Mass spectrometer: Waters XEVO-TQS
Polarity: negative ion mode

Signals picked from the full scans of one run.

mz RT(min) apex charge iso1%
296.666 5.71 3.6e6 - -
208.192 5.71 2.9e6 - -
296.282 5.71 2.5e6 - -
117.345 5.71 2.4e6 - -
121.058 5.71 2.4e6 - -
310.301 5.71 2.3e6 - -
298.842 5.71 2.2e6 - -
120.866 5.71 2.2e6 - -
306.012 5.71 2.1e6 - -
255.886 5.71 1.7e6 - -
147.179 5.71 1.5e6 - -
297.114 5.75 3.3e6 - -
293.081 5.75 2.8e6 - -
255.950 5.80 2.4e6 - -
256.462 5.80 1.9e6 - -
212.225 5.84 3.9e6 - -
314.590 5.84 2.7e6 - -
256.014 5.84 2.5e6 - -
146.795 5.84 2.5e6 - -
325.537 5.84 2.4e6 - -
338.597 5.84 2.4e6 - -
120.930 5.84 2.0e6 - -
478.531 5.84 2.0e6 - -
256.270 5.84 1.9e6 - -
297.306 5.84 1.9e6 - -
164.465 5.84 1.8e6 - -
146.603 5.84 1.6e6 - -
312.158 5.89 3.8e6 - -
312.350 5.89 3.4e6 - -
175.093 5.89 2.7e6 - -
146.923 5.89 2.7e6 - -
450.558 5.89 2.6e6 - -
125.348 5.89 2.2e6 - -
293.145 5.89 2.2e6 - -
127.909 5.89 1.9e6 - -
165.298 5.89 1.4e6 - -
294.297 5.93 4.1e6 - -
223.429 5.93 2.9e6 - -
295.193 5.93 2.2e6 - -
151.213 5.93 2.2e6 - -
217.411 5.97 3.6e6 - -
151.021 5.97 2.8e6 - -
297.242 5.97 2.8e6 - -
301.979 5.97 2.7e6 - -
339.493 5.97 2.6e6 - -
58.442 5.97 2.4e6 - -
298.714 5.97 2.2e6 - -
313.054 5.97 2.1e6 - -
478.595 5.97 1.7e6 - -
223.557 6.02 3.3e6 - -
301.595 6.02 3.3e6 - -
174.837 6.02 3.0e6 - -
216.258 6.02 2.3e6 - -
224.005 6.02 2.0e6 - -
284.438 6.02 1.8e6 - -
128.037 6.06 2.8e6 - -
392.689 6.06 2.2e6 - -
324.513 6.06 1.4e6 - -
296.346 6.11 2.0e6 - -
283.926 6.11 2.0e6 - -
303.131 6.11 2.0e6 - -
206.335 6.11 1.8e6 - -
123.299 6.11 1.5e6 - -
310.493 6.15 2.9e6 - -
172.532 6.15 2.4e6 - -
314.975 6.15 2.2e6 - -
221.700 6.15 1.7e6 - -
225.925 6.15 1.5e6 - -
339.301 6.19 3.9e6 - -
296.922 6.19 3.6e6 - -
314.462 6.19 2.4e6 - -
296.282 6.19 1.4e6 - -
255.630 6.24 3.3e6 - -
208.128 6.24 2.7e6 - -
175.029 6.24 2.4e6 - -
224.069 6.24 2.2e6 - -
301.339 6.24 2.1e6 - -
221.764 6.24 1.7e6 - -
312.862 6.28 3.3e6 - -
295.129 6.28 3.1e6 - -
301.467 6.28 2.4e6 - -
449.661 6.28 2.2e6 - -
284.118 6.28 2.2e6 - -
283.798 6.28 2.0e6 - -
127.973 6.32 2.5e6 - -
115.360 6.32 2.3e6 - -
301.531 6.32 2.2e6 - -
284.054 6.32 2.1e6 - -
175.221 6.32 2.1e6 - -
306.012 6.32 1.9e6 - -
174.901 6.32 1.9e6 - -
172.916 6.32 1.8e6 - -
217.923 6.32 1.7e6 - -
450.045 6.37 3.3e6 - -
314.718 6.37 3.2e6 - -
217.475 6.37 2.4e6 - -
478.403 6.37 2.2e6 - -
222.020 6.37 2.0e6 - -
256.206 6.37 2.0e6 - -
172.724 6.37 1.9e6 - -
